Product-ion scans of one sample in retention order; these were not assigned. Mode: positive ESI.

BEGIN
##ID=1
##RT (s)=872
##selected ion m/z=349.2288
No.,mz,Relative
1,289.2141,480
2,271.2041,732
3,254.1957,146
4,253.1951,629
5,243.1803,233
6,215.1761,170
7,173.1359,131
8,159.1163,146
9,147.1159,137
10,133.1002,999
11,131.0841,233
12,95.0852,138
13,91.0545,139
14,81.0688,114
END

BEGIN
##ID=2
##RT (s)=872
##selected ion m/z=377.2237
No.,mz,Relative
1,299.1944,162
2,183.1056,117
3,161.1319,128
4,148.1201,206
5,147.1163,999
6,145.1030,135
7,135.1168,831
8,133.1012,188
9,125.0588,222
10,107.0864,160
11,105.0686,168
12,93.0713,202
13,91.0556,115
14,81.0691,121
END

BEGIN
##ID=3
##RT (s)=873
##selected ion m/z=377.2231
No.,mz,Relative
1,185.1321,104
2,183.1086,158
3,148.1187,213
4,147.1173,999
5,145.1001,219
6,135.1170,848
7,133.1010,266
8,125.0584,336
9,109.0646,112
10,107.0832,185
11,105.0699,118
12,93.0699,281
13,91.0544,162
14,79.0565,163
END

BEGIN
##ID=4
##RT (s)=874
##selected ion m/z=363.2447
No.,mz,Relative
1,304.2352,47
2,303.2330,233
3,207.1360,49
4,161.1310,53
5,147.1183,64
6,134.1063,108
7,133.1015,999
8,105.0689,90
9,95.0860,110
10,81.0695,42
END

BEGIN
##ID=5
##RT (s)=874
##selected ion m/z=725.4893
No.,mz,Relative
1,363.2516,42
2,304.2350,187
3,303.2315,999
4,133.1011,145
END

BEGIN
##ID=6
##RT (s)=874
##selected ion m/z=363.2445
No.,mz,Relative
1,304.2344,49
2,303.2322,173
3,161.1328,42
4,147.1159,51
5,134.1051,101
6,133.1010,999
7,109.1016,50
8,105.0698,84
9,95.0859,108
END

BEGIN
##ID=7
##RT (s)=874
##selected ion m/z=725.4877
No.,mz,Relative
1,363.2531,49
2,304.2341,210
3,303.2315,999
4,133.1012,147
END

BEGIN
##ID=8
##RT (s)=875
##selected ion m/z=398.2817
No.,mz,Relative
1,304.2353,196
2,303.2323,999
3,285.2222,98
4,257.1894,186
5,229.1961,65
6,207.1362,72
7,195.1371,59
8,173.1329,82
9,161.1310,69
10,147.1182,77
11,134.1089,60
12,133.1017,661
13,105.0700,57
14,95.0850,144
END

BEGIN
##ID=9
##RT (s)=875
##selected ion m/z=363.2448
No.,mz,Relative
1,303.2301,217
2,161.1329,56
3,147.1168,54
4,134.1044,102
5,133.1011,999
6,109.1019,41
7,105.0699,69
8,95.0856,103
9,81.0701,41
END

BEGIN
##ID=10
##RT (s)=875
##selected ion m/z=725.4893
No.,mz,Relative
1,363.2527,46
2,304.2345,208
3,303.2315,999
4,133.1013,146
END

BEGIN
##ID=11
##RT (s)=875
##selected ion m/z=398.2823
No.,mz,Relative
1,304.2354,240
2,303.2309,999
3,285.2194,105
4,257.1909,183
5,229.1966,112
6,207.1387,70
7,195.1403,54
8,173.1328,80
9,161.1307,84
10,147.1171,74
11,134.1043,74
12,133.1014,656
13,95.0859,100
14,81.0698,61
END

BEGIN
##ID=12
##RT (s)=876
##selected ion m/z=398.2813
No.,mz,Relative
1,304.2341,240
2,303.2317,999
3,285.2226,89
4,257.1929,192
5,229.1965,68
6,207.1402,60
7,173.1315,95
8,161.1335,53
9,147.1176,61
10,135.1159,60
11,134.1044,91
12,133.1014,590
13,109.0999,58
14,95.0858,121
END

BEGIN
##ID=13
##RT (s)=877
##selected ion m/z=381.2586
No.,mz,Relative
1,304.2324,233
2,303.2296,999
3,285.2260,84
4,257.1888,248
5,229.1942,140
6,209.1489,89
7,207.1395,124
8,173.1303,204
9,161.1361,100
10,134.1039,106
11,133.1009,745
12,109.0990,90
13,105.0720,95
14,95.0849,156
END

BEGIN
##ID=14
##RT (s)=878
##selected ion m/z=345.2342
No.,mz,Relative
1,285.2192,195
2,268.2182,134
3,267.2135,197
4,187.1454,132
5,173.1310,344
6,145.1012,141
7,134.1074,124
8,133.1026,999
9,131.0854,226
10,121.1015,121
11,107.0857,125
12,105.0695,124
13,95.0861,185
14,93.0707,212
END

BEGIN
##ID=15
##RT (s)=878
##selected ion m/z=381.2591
No.,mz,Relative
1,304.2333,276
2,303.2338,999
3,285.2124,112
4,258.1871,116
5,257.1863,282
6,229.1906,187
7,207.1359,111
8,173.1315,237
9,147.1170,96
10,135.1165,102
11,134.1029,123
12,133.1014,697
13,105.0714,114
14,95.0861,148
END

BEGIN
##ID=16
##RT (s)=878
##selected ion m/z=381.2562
No.,mz,Relative
1,304.2367,137
2,303.2320,999
3,285.2234,106
4,257.1872,379
5,229.1950,127
6,209.1517,93
7,207.1375,161
8,173.1304,302
9,161.1346,134
10,147.1156,84
11,134.1038,122
12,133.0992,870
13,109.0981,74
14,95.0860,173
END

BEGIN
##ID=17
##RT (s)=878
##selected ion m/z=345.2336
No.,mz,Relative
1,285.2234,138
2,267.2126,175
3,211.1512,123
4,187.1417,145
5,173.1307,163
6,145.0976,183
7,134.1054,138
8,133.1006,999
9,131.0841,138
10,107.0849,173
11,105.0669,141
12,95.0841,118
13,93.0691,150
14,81.0676,109
END

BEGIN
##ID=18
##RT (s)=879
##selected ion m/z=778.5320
No.,mz,Relative
1,399.2964,111
2,398.2897,403
3,382.2642,71
4,381.2641,184
5,380.2796,131
6,364.2494,45
7,363.2509,230
8,321.2393,75
9,304.2328,232
10,303.2316,999
END

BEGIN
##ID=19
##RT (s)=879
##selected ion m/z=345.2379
No.,mz,Relative
1,201.1558,112
2,187.1490,126
3,173.1331,328
4,161.1314,92
5,159.1141,140
6,145.1041,118
7,135.1226,92
8,133.1006,999
9,131.1033,91
10,131.0816,174
11,119.0867,103
12,105.0712,159
13,95.0848,91
14,93.0683,92
END

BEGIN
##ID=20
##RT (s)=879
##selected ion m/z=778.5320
No.,mz,Relative
1,399.3435,44
2,399.2862,99
3,398.2855,375
4,382.2683,41
5,381.2635,215
6,380.2848,63
7,364.2578,49
8,363.2489,232
9,321.2410,71
10,304.2381,242
11,303.2321,999
12,133.0976,54
END

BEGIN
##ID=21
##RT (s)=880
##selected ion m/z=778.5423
No.,mz,Relative
1,399.2919,112
2,398.2885,391
3,381.2684,157
4,380.2784,86
5,364.2600,53
6,363.2536,240
7,321.2427,90
8,304.2328,208
9,303.2315,999
END

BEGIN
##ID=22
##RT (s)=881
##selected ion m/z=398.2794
No.,mz,Relative
1,304.2336,246
2,303.2314,999
3,285.2209,71
4,258.1915,61
5,257.1896,210
6,229.1952,86
7,207.1379,71
8,173.1340,70
9,161.1315,78
10,147.1194,54
11,134.1036,73
12,133.1012,588
13,105.0689,55
14,95.0856,81
END

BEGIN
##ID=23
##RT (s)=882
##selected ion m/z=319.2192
No.,mz,Relative
1,301.2169,148
2,273.2228,135
3,201.1603,123
4,185.1320,115
5,159.1149,189
6,147.1167,166
7,135.1167,157
8,133.1007,999
9,131.0854,203
10,121.0991,114
11,119.0876,126
12,107.0832,131
13,105.0710,169
14,95.0866,142
END

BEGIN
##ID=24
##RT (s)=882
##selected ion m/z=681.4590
No.,mz,Relative
1,349.2049,79
2,347.2032,71
3,321.2382,76
4,320.2319,168
5,319.2282,553
6,317.2014,75
7,304.2293,141
8,303.2279,999
9,302.2196,257
10,301.2168,861
11,299.1875,88
12,283.2069,106
13,273.2228,137
14,133.1006,726
END

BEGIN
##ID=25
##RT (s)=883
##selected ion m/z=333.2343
No.,mz,Relative
1,256.2138,119
2,255.2505,119
3,255.2086,334
4,227.1806,198
5,201.1628,492
6,185.1363,164
7,177.1270,131
8,173.1301,214
9,145.0972,123
10,133.1011,999
11,119.0887,113
12,105.0734,108
13,95.0839,294
14,93.0688,122
END

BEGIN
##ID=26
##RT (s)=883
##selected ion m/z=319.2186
No.,mz,Relative
1,301.2094,165
2,171.1143,141
3,159.1165,133
4,147.1182,112
5,145.1026,170
6,135.1184,150
7,134.1042,125
8,133.1012,999
9,131.0820,120
10,107.0859,140
11,105.0691,241
12,93.0695,170
13,91.0524,109
14,81.0686,190
END

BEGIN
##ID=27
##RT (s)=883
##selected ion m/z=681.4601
No.,mz,Relative
1,321.2346,117
2,320.2292,203
3,319.3129,71
4,319.2299,755
5,317.2022,90
6,315.2007,105
7,304.2403,117
8,303.2307,825
9,302.2191,203
10,301.2159,792
11,289.2571,65
12,283.2072,77
13,134.1087,112
14,133.1014,999
END

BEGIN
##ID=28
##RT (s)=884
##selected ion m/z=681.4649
No.,mz,Relative
1,331.2313,80
2,320.2827,74
3,320.2317,293
4,319.2263,947
5,317.2101,72
6,304.2356,114
7,303.2300,675
8,302.2161,225
9,301.2150,999
10,299.1897,72
11,285.2259,72
12,283.2076,132
13,134.1027,193
14,133.1006,980
END

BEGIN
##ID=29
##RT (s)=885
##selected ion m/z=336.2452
No.,mz,Relative
1,301.2228,89
2,289.2191,198
3,199.1460,73
4,159.1126,126
5,145.1006,88
6,134.1044,214
7,133.1022,999
8,119.0809,66
9,109.1003,76
10,105.0684,128
11,99.0399,74
12,95.0859,79
13,91.0543,73
14,81.0671,66
END

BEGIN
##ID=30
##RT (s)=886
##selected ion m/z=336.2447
No.,mz,Relative
1,302.2312,66
2,301.2132,124
3,271.2136,117
4,245.1994,60
5,243.1690,74
6,227.1770,83
7,185.1329,89
8,161.1299,55
9,135.1190,60
10,134.1074,78
11,133.0999,999
12,131.0821,55
13,105.0695,93
14,83.0746,55
END

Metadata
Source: Eremophila simulans
MS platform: micrOTOF-Q II
Phylogenetic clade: h12
Setting: eremean
Material: leaf extract
Title: Plant tribe Myoporeae: 291 species and subspecies
MassIVE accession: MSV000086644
